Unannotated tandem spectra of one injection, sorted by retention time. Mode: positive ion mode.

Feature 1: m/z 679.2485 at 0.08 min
| M/Z | rel_int |
| --- | --- |
| 366.137 | 21 |
| 365.136 | 100 |
| 338.109 | 12 |
| 337.105 | 52 |

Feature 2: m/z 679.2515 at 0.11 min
| M/Z | rel_int |
| --- | --- |
| 366.141 | 22 |
| 365.136 | 100 |
| 338.108 | 10 |
| 337.105 | 47 |

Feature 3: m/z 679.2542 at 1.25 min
| M/Z | rel_int |
| --- | --- |
| 367.144 | 4 |
| 366.141 | 23 |
| 365.137 | 100 |
| 338.109 | 9 |
| 337.106 | 53 |

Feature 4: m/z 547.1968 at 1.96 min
| M/Z | rel_int |
| --- | --- |
| 338.111 | 18 |
| 337.107 | 100 |
| 233.081 | 12 |

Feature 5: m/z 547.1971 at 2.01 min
| M/Z | rel_int |
| --- | --- |
| 339.106 | 4 |
| 338.111 | 21 |
| 337.108 | 100 |
| 233.082 | 15 |

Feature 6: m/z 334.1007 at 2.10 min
| M/Z | rel_int |
| --- | --- |
| 150.065 | 12 |
| 149.061 | 100 |
| 105.036 | 29 |

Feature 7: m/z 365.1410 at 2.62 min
| M/Z | rel_int |
| --- | --- |
| 365.142 | 51 |
| 363.167 | 100 |
| 347.172 | 11 |
| 305.160 | 37 |
| 217.079 | 4 |
| 199.068 | 4 |
| 149.025 | 4 |

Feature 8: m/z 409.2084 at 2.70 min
| M/Z | rel_int |
| --- | --- |
| 409.206 | 100 |
| 407.193 | 21 |
| 392.203 | 17 |
| 391.200 | 89 |
| 243.053 | 3 |

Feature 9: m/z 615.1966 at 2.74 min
| M/Z | rel_int |
| --- | --- |
| 338.113 | 19 |
| 337.110 | 100 |
| 301.079 | 12 |

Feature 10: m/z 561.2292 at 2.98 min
| M/Z | rel_int |
| --- | --- |
| 405.148 | 5 |
| 388.140 | 17 |
| 387.138 | 100 |
| 337.108 | 6 |
| 250.071 | 6 |
| 249.068 | 74 |
| 232.060 | 3 |
| 231.057 | 34 |
| 213.046 | 10 |

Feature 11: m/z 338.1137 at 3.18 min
| M/Z | rel_int |
| --- | --- |
| 338.111 | 100 |
| 319.161 | 21 |
| 259.018 | 37 |
| 234.089 | 28 |
| 217.087 | 20 |
| 215.025 | 34 |
| 153.054 | 17 |
| 105.036 | 28 |

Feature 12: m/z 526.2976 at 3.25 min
| M/Z | rel_int |
| --- | --- |
| 526.299 | 100 |
| 523.269 | 8 |
| 337.109 | 7 |
| 283.157 | 20 |
| 281.134 | 5 |
| 268.169 | 11 |
| 267.161 | 61 |
| 266.147 | 5 |
| 265.144 | 37 |
| 265.106 | 6 |
| 181.054 | 37 |
| 149.065 | 7 |
| 124.047 | 5 |
| 123.045 | 7 |

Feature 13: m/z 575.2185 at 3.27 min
| M/Z | rel_int |
| --- | --- |
| 575.218 | 100 |
| 572.338 | 2 |
| 495.161 | 3 |
| 443.176 | 2 |
| 365.141 | 14 |
| 338.115 | 3 |
| 337.111 | 18 |
| 323.151 | 2 |
| 265.145 | 4 |
| 261.114 | 5 |
| 250.120 | 5 |
| 249.116 | 8 |
| 233.087 | 3 |
| 181.052 | 3 |

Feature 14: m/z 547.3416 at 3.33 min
| M/Z | rel_int |
| --- | --- |
| 545.206 | 5 |
| 338.115 | 26 |
| 337.109 | 100 |
| 319.110 | 14 |
| 307.157 | 12 |
| 305.140 | 9 |
| 301.102 | 11 |
| 267.160 | 30 |
| 245.073 | 6 |
| 233.080 | 12 |
| 181.052 | 6 |
| 177.116 | 5 |
| 133.088 | 17 |
| 89.062 | 12 |

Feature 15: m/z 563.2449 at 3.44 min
| M/Z | rel_int |
| --- | --- |
| 563.252 | 9 |
| 338.114 | 14 |
| 337.113 | 60 |
| 321.131 | 13 |
| 320.114 | 12 |
| 319.111 | 100 |
| 307.158 | 7 |
| 301.100 | 38 |
| 299.098 | 7 |
| 267.160 | 43 |
| 263.085 | 19 |
| 249.077 | 11 |
| 247.096 | 33 |
| 245.074 | 10 |

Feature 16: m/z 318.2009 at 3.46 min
| M/Z | rel_int |
| --- | --- |
| 261.048 | 11 |
| 247.088 | 6 |
| 245.147 | 5 |
| 229.079 | 5 |
| 216.059 | 4 |
| 193.089 | 4 |
| 181.124 | 4 |
| 151.067 | 10 |
| 150.065 | 73 |
| 149.063 | 100 |
| 121.105 | 5 |
| 106.037 | 14 |
| 105.036 | 39 |
| 95.052 | 6 |

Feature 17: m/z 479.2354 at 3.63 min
| M/Z | rel_int |
| --- | --- |
| 281.156 | 16 |
| 267.156 | 4 |
| 187.115 | 31 |
| 173.063 | 4 |
| 161.099 | 6 |
| 157.066 | 4 |
| 149.064 | 5 |
| 147.082 | 16 |
| 145.068 | 5 |
| 133.066 | 29 |
| 131.051 | 5 |
| 121.068 | 4 |
| 108.058 | 5 |
| 107.051 | 100 |

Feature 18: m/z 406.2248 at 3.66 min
| M/Z | rel_int |
| --- | --- |
| 406.224 | 100 |
| 404.219 | 8 |
| 403.717 | 28 |
| 403.217 | 16 |
| 391.217 | 7 |
| 251.083 | 6 |
| 233.078 | 10 |
| 215.029 | 6 |
| 207.057 | 7 |
| 177.116 | 8 |
| 149.064 | 6 |
| 133.088 | 11 |
| 105.035 | 12 |
| 89.063 | 12 |

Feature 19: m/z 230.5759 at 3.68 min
| M/Z | rel_int |
| --- | --- |
| 216.029 | 8 |
| 215.027 | 100 |
| 198.020 | 5 |
| 197.016 | 57 |
| 179.005 | 35 |
| 163.032 | 5 |
| 160.994 | 14 |
| 150.065 | 6 |
| 149.063 | 55 |
| 119.004 | 4 |
| 106.040 | 9 |
| 105.037 | 97 |
| 95.052 | 11 |
| 77.042 | 6 |

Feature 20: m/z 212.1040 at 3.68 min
| M/Z | rel_int |
| --- | --- |
| 150.066 | 8 |
| 149.063 | 57 |
| 106.040 | 10 |
| 105.036 | 100 |
| 95.052 | 9 |
| 77.042 | 5 |

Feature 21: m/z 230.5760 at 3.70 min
| M/Z | rel_int |
| --- | --- |
| 216.029 | 10 |
| 215.027 | 100 |
| 198.020 | 8 |
| 197.016 | 58 |
| 179.005 | 33 |
| 163.031 | 6 |
| 160.994 | 14 |
| 150.065 | 8 |
| 149.063 | 51 |
| 145.020 | 4 |
| 106.041 | 9 |
| 105.036 | 98 |
| 95.052 | 12 |
| 77.042 | 5 |

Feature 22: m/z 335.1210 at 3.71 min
| M/Z | rel_int |
| --- | --- |
| 285.070 | 52 |
| 267.059 | 30 |
| 230.074 | 100 |
| 225.069 | 9 |
| 215.027 | 56 |
| 207.058 | 11 |
| 197.016 | 36 |
| 181.042 | 14 |
| 179.005 | 19 |
| 163.031 | 19 |
| 160.994 | 7 |
| 149.063 | 17 |
| 145.020 | 7 |
| 105.036 | 71 |

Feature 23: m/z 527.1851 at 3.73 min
| M/Z | rel_int |
| --- | --- |
| 325.098 | 7 |
| 199.064 | 5 |
| 185.084 | 22 |
| 182.056 | 10 |
| 181.053 | 100 |
| 155.073 | 4 |
| 153.057 | 10 |
| 140.050 | 3 |

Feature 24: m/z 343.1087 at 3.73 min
| M/Z | rel_int |
| --- | --- |
| 284.034 | 8 |
| 283.031 | 43 |
| 265.024 | 7 |
| 239.004 | 16 |
| 238.061 | 7 |
| 212.986 | 13 |
| 195.013 | 6 |
| 181.053 | 21 |
| 163.078 | 56 |
| 150.988 | 7 |
| 150.066 | 6 |
| 149.062 | 34 |
| 106.039 | 5 |
| 105.036 | 100 |

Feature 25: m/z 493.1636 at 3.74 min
| M/Z | rel_int |
| --- | --- |
| 388.118 | 22 |
| 303.038 | 40 |
| 297.154 | 20 |
| 285.070 | 100 |
| 281.141 | 13 |
| 279.143 | 21 |
| 267.059 | 63 |
| 249.047 | 14 |
| 215.027 | 46 |
| 197.016 | 33 |
| 185.085 | 17 |
| 181.053 | 73 |
| 179.005 | 18 |
| 151.043 | 20 |

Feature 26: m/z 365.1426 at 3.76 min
| M/Z | rel_int |
| --- | --- |
| 365.144 | 100 |
| 363.182 | 24 |
| 350.212 | 15 |
| 349.206 | 84 |
| 285.071 | 23 |
| 267.090 | 17 |
| 267.059 | 20 |
| 251.131 | 18 |
| 215.026 | 33 |
| 197.017 | 24 |
| 181.050 | 14 |
| 152.040 | 14 |
| 149.061 | 33 |
| 105.038 | 62 |

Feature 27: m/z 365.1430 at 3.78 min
| M/Z | rel_int |
| --- | --- |
| 365.143 | 100 |
| 363.191 | 25 |
| 349.204 | 75 |
| 293.138 | 22 |
| 285.070 | 23 |
| 267.058 | 14 |
| 251.129 | 61 |
| 230.077 | 21 |
| 215.028 | 26 |
| 207.101 | 14 |
| 197.013 | 16 |
| 163.036 | 13 |
| 149.062 | 18 |
| 105.036 | 36 |

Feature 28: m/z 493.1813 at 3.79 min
| M/Z | rel_int |
| --- | --- |
| 319.111 | 28 |
| 303.036 | 13 |
| 302.105 | 17 |
| 301.102 | 100 |
| 285.069 | 36 |
| 283.090 | 17 |
| 281.140 | 6 |
| 267.058 | 16 |
| 215.027 | 16 |
| 197.017 | 7 |
| 185.084 | 8 |
| 181.051 | 8 |
| 179.006 | 6 |
| 151.042 | 25 |

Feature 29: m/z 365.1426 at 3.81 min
| M/Z | rel_int |
| --- | --- |
| 365.141 | 100 |
| 349.207 | 27 |
| 293.132 | 8 |
| 291.158 | 9 |
| 285.068 | 22 |
| 267.057 | 14 |
| 251.131 | 39 |
| 233.118 | 8 |
| 215.026 | 70 |
| 197.016 | 45 |
| 179.004 | 21 |
| 160.995 | 12 |
| 149.060 | 8 |
| 105.035 | 11 |

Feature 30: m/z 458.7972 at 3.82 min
| M/Z | rel_int |
| --- | --- |
| 457.238 | 11 |
| 285.069 | 18 |
| 251.166 | 9 |
| 249.152 | 24 |
| 247.088 | 11 |
| 233.082 | 100 |
| 215.025 | 13 |
| 197.016 | 12 |
| 177.117 | 26 |
| 155.103 | 8 |
| 144.081 | 11 |
| 133.088 | 45 |
| 124.082 | 11 |
| 89.063 | 21 |

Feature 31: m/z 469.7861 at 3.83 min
| M/Z | rel_int |
| --- | --- |
| 468.234 | 21 |
| 467.268 | 67 |
| 467.224 | 20 |
| 449.256 | 20 |
| 267.059 | 16 |
| 261.112 | 44 |
| 251.086 | 19 |
| 233.081 | 53 |
| 177.114 | 51 |
| 144.081 | 17 |
| 133.088 | 100 |
| 131.089 | 18 |
| 105.036 | 20 |
| 89.062 | 58 |

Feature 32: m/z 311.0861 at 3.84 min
| M/Z | rel_int |
| --- | --- |
| 311.086 | 20 |
| 245.107 | 14 |
| 230.084 | 5 |
| 218.026 | 9 |
| 173.061 | 8 |
| 157.082 | 6 |
| 156.079 | 100 |
| 156.014 | 39 |
| 155.072 | 9 |
| 154.064 | 13 |
| 149.062 | 10 |
| 108.047 | 35 |
| 105.036 | 5 |
| 92.052 | 20 |

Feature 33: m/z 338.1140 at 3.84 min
| M/Z | rel_int |
| --- | --- |
| 338.112 | 46 |
| 336.192 | 19 |
| 335.185 | 11 |
| 295.054 | 11 |
| 285.064 | 11 |
| 267.058 | 15 |
| 217.028 | 9 |
| 215.026 | 100 |
| 197.016 | 44 |
| 183.033 | 10 |
| 179.006 | 22 |
| 160.995 | 10 |
| 149.056 | 11 |
| 105.038 | 21 |

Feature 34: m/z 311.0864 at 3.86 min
| M/Z | rel_int |
| --- | --- |
| 311.086 | 21 |
| 245.107 | 11 |
| 218.028 | 10 |
| 173.062 | 7 |
| 157.083 | 7 |
| 156.080 | 100 |
| 156.014 | 39 |
| 155.072 | 8 |
| 154.063 | 11 |
| 149.063 | 15 |
| 127.053 | 6 |
| 108.047 | 38 |
| 105.036 | 6 |
| 92.052 | 21 |

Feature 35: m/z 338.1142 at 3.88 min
| M/Z | rel_int |
| --- | --- |
| 338.115 | 51 |
| 336.190 | 51 |
| 335.186 | 12 |
| 285.070 | 32 |
| 267.055 | 18 |
| 251.084 | 12 |
| 215.027 | 100 |
| 197.014 | 81 |
| 181.043 | 16 |
| 179.003 | 18 |
| 163.030 | 13 |
| 149.066 | 13 |
| 105.037 | 18 |

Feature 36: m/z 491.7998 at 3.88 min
| M/Z | rel_int |
| --- | --- |
| 285.070 | 30 |
| 283.156 | 19 |
| 277.103 | 23 |
| 267.056 | 22 |
| 233.077 | 17 |
| 215.027 | 19 |
| 179.013 | 18 |
| 177.115 | 58 |
| 166.093 | 28 |
| 144.081 | 53 |
| 134.091 | 18 |
| 133.088 | 100 |
| 102.070 | 29 |
| 89.063 | 69 |

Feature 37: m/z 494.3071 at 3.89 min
| M/Z | rel_int |
| --- | --- |
| 492.278 | 20 |
| 491.774 | 28 |
| 491.269 | 54 |
| 303.034 | 38 |
| 285.069 | 57 |
| 267.059 | 59 |
| 233.081 | 26 |
| 215.026 | 23 |
| 197.020 | 16 |
| 177.118 | 23 |
| 133.088 | 100 |
| 124.084 | 28 |
| 102.069 | 23 |
| 89.063 | 70 |

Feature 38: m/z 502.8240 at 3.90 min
| M/Z | rel_int |
| --- | --- |
| 501.269 | 26 |
| 313.064 | 10 |
| 295.055 | 14 |
| 285.067 | 13 |
| 277.112 | 8 |
| 267.059 | 10 |
| 233.081 | 15 |
| 221.144 | 12 |
| 215.026 | 14 |
| 177.116 | 22 |
| 144.080 | 11 |
| 133.089 | 100 |
| 102.071 | 13 |
| 89.062 | 35 |

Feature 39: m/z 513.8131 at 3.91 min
| M/Z | rel_int |
| --- | --- |
| 305.140 | 52 |
| 303.161 | 14 |
| 283.032 | 17 |
| 277.102 | 14 |
| 240.116 | 17 |
| 233.083 | 24 |
| 221.141 | 12 |
| 218.102 | 14 |
| 188.101 | 12 |
| 177.115 | 50 |
| 166.094 | 21 |
| 144.080 | 41 |
| 133.089 | 100 |
| 89.063 | 56 |

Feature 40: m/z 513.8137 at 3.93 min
| M/Z | rel_int |
| --- | --- |
| 306.146 | 9 |
| 305.141 | 59 |
| 285.069 | 11 |
| 233.079 | 29 |
| 221.139 | 9 |
| 197.012 | 9 |
| 177.116 | 25 |
| 166.095 | 9 |
| 144.079 | 18 |
| 133.088 | 100 |
| 124.082 | 27 |
| 89.062 | 46 |
| 80.058 | 12 |
| 73.032 | 9 |

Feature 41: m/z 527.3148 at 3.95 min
| M/Z | rel_int |
| --- | --- |
| 525.311 | 10 |
| 525.272 | 9 |
| 525.224 | 9 |
| 524.291 | 9 |
| 267.059 | 9 |
| 233.083 | 9 |
| 181.053 | 8 |
| 177.118 | 27 |
| 166.092 | 9 |
| 144.079 | 25 |
| 133.088 | 100 |
| 124.085 | 14 |
| 102.072 | 11 |
| 89.062 | 54 |

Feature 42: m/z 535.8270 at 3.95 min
| M/Z | rel_int |
| --- | --- |
| 337.109 | 39 |
| 325.133 | 78 |
| 323.153 | 13 |
| 277.104 | 25 |
| 265.107 | 15 |
| 259.091 | 21 |
| 221.141 | 28 |
| 177.115 | 42 |
| 166.094 | 27 |
| 155.103 | 13 |
| 144.079 | 27 |
| 133.090 | 100 |
| 124.084 | 15 |
| 89.063 | 54 |

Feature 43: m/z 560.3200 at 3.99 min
| M/Z | rel_int |
| --- | --- |
| 560.319 | 100 |
| 558.313 | 3 |
| 557.808 | 7 |
| 557.310 | 9 |
| 351.223 | 1 |
| 338.113 | 2 |
| 337.111 | 12 |
| 249.152 | 2 |
| 177.116 | 3 |
| 166.093 | 4 |
| 149.064 | 2 |
| 144.080 | 3 |
| 133.087 | 6 |
| 89.062 | 3 |

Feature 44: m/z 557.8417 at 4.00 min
| M/Z | rel_int |
| --- | --- |
| 337.107 | 20 |
| 335.189 | 15 |
| 277.101 | 41 |
| 233.082 | 17 |
| 177.115 | 56 |
| 166.093 | 27 |
| 155.105 | 15 |
| 149.062 | 26 |
| 146.100 | 15 |
| 144.079 | 35 |
| 133.089 | 100 |
| 124.085 | 26 |
| 102.070 | 17 |
| 89.062 | 57 |

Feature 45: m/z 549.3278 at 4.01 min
| M/Z | rel_int |
| --- | --- |
| 339.116 | 4 |
| 338.114 | 21 |
| 337.111 | 100 |
| 233.083 | 13 |
| 133.089 | 5 |
| 89.062 | 3 |

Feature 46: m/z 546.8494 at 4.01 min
| M/Z | rel_int |
| --- | --- |
| 339.119 | 3 |
| 338.114 | 16 |
| 337.110 | 100 |
| 233.082 | 13 |
| 133.088 | 5 |

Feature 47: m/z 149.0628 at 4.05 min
| M/Z | rel_int |
| --- | --- |
| 149.063 | 21 |
| 106.039 | 9 |
| 105.037 | 100 |
| 95.051 | 33 |
| 77.043 | 18 |

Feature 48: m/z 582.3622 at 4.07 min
| M/Z | rel_int |
| --- | --- |
| 579.324 | 39 |
| 338.115 | 17 |
| 337.110 | 43 |
| 267.160 | 82 |
| 177.117 | 37 |
| 166.095 | 14 |
| 149.062 | 12 |
| 146.096 | 20 |
| 144.080 | 17 |
| 133.088 | 100 |
| 124.085 | 32 |
| 102.068 | 31 |
| 89.063 | 53 |
| 80.057 | 19 |

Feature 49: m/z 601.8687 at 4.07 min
| M/Z | rel_int |
| --- | --- |
| 409.059 | 18 |
| 408.070 | 16 |
| 407.063 | 54 |
| 365.147 | 20 |
| 337.108 | 30 |
| 285.070 | 17 |
| 221.142 | 16 |
| 188.108 | 15 |
| 177.115 | 44 |
| 166.093 | 22 |
| 144.079 | 43 |
| 133.088 | 100 |
| 102.069 | 20 |
| 89.063 | 42 |

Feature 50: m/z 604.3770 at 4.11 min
| M/Z | rel_int |
| --- | --- |
| 601.333 | 18 |
| 409.062 | 21 |
| 365.145 | 41 |
| 338.119 | 13 |
| 337.109 | 30 |
| 293.181 | 17 |
| 291.162 | 22 |
| 289.147 | 15 |
| 178.117 | 12 |
| 177.114 | 43 |
| 133.089 | 100 |
| 124.085 | 31 |
| 102.069 | 15 |
| 89.062 | 46 |

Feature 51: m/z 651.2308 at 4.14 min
| M/Z | rel_int |
| --- | --- |
| 649.378 | 5 |
| 648.875 | 14 |
| 648.372 | 19 |
| 338.114 | 22 |
| 337.111 | 100 |

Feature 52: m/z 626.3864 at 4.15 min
| M/Z | rel_int |
| --- | --- |
| 624.045 | 27 |
| 623.043 | 100 |
| 622.043 | 7 |
| 559.031 | 4 |
| 541.020 | 9 |
| 540.013 | 3 |
| 479.005 | 4 |
| 337.110 | 4 |
| 177.116 | 4 |
| 151.042 | 7 |
| 133.089 | 7 |
| 89.062 | 5 |

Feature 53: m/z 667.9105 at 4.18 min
| M/Z | rel_int |
| --- | --- |
| 665.358 | 21 |
| 622.039 | 21 |
| 351.219 | 52 |
| 337.110 | 24 |
| 323.191 | 20 |
| 188.106 | 18 |
| 177.117 | 35 |
| 166.092 | 22 |
| 155.100 | 18 |
| 144.080 | 27 |
| 133.089 | 100 |
| 124.083 | 33 |
| 102.071 | 26 |
| 89.062 | 43 |

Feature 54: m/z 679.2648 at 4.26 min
| M/Z | rel_int |
| --- | --- |
| 367.149 | 4 |
| 366.146 | 23 |
| 365.194 | 4 |
| 365.142 | 100 |
| 338.115 | 12 |
| 337.111 | 45 |
| 335.186 | 7 |

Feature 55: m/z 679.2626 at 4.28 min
| M/Z | rel_int |
| --- | --- |
| 367.212 | 3 |
| 367.151 | 3 |
| 366.146 | 21 |
| 365.143 | 100 |
| 351.218 | 4 |
| 338.117 | 12 |
| 337.112 | 48 |
| 335.188 | 6 |

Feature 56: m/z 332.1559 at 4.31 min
| M/Z | rel_int |
| --- | --- |
| 209.121 | 11 |
| 150.066 | 9 |
| 149.062 | 100 |
| 125.063 | 4 |
| 105.036 | 22 |

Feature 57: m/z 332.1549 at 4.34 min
| M/Z | rel_int |
| --- | --- |
| 209.124 | 5 |
| 150.065 | 10 |
| 149.062 | 100 |
| 125.063 | 3 |
| 105.037 | 27 |

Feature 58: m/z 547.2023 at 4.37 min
| M/Z | rel_int |
| --- | --- |
| 339.120 | 3 |
| 338.112 | 23 |
| 337.110 | 100 |
| 335.187 | 5 |
| 233.082 | 15 |

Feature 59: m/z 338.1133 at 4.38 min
| M/Z | rel_int |
| --- | --- |
| 338.112 | 100 |
| 336.192 | 90 |
| 335.189 | 34 |
| 291.115 | 40 |
| 273.103 | 17 |
| 255.102 | 18 |
| 215.029 | 20 |
| 197.014 | 28 |
| 179.003 | 17 |
| 105.035 | 36 |

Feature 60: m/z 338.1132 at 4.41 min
| M/Z | rel_int |
| --- | --- |
| 338.114 | 60 |
| 336.192 | 85 |
| 253.015 | 43 |
| 215.027 | 44 |
| 209.027 | 45 |
| 179.008 | 62 |
| 168.997 | 25 |
| 150.987 | 32 |
| 105.037 | 100 |
| 99.048 | 27 |

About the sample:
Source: Homo sapiens
MS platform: maXis
Preparation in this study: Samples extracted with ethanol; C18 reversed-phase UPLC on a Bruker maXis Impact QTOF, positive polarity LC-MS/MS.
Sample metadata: material: skin swab; method: C18 RP-UPLC maXis Impact positive mode; clinical group: healthy late preterm infant
Tags: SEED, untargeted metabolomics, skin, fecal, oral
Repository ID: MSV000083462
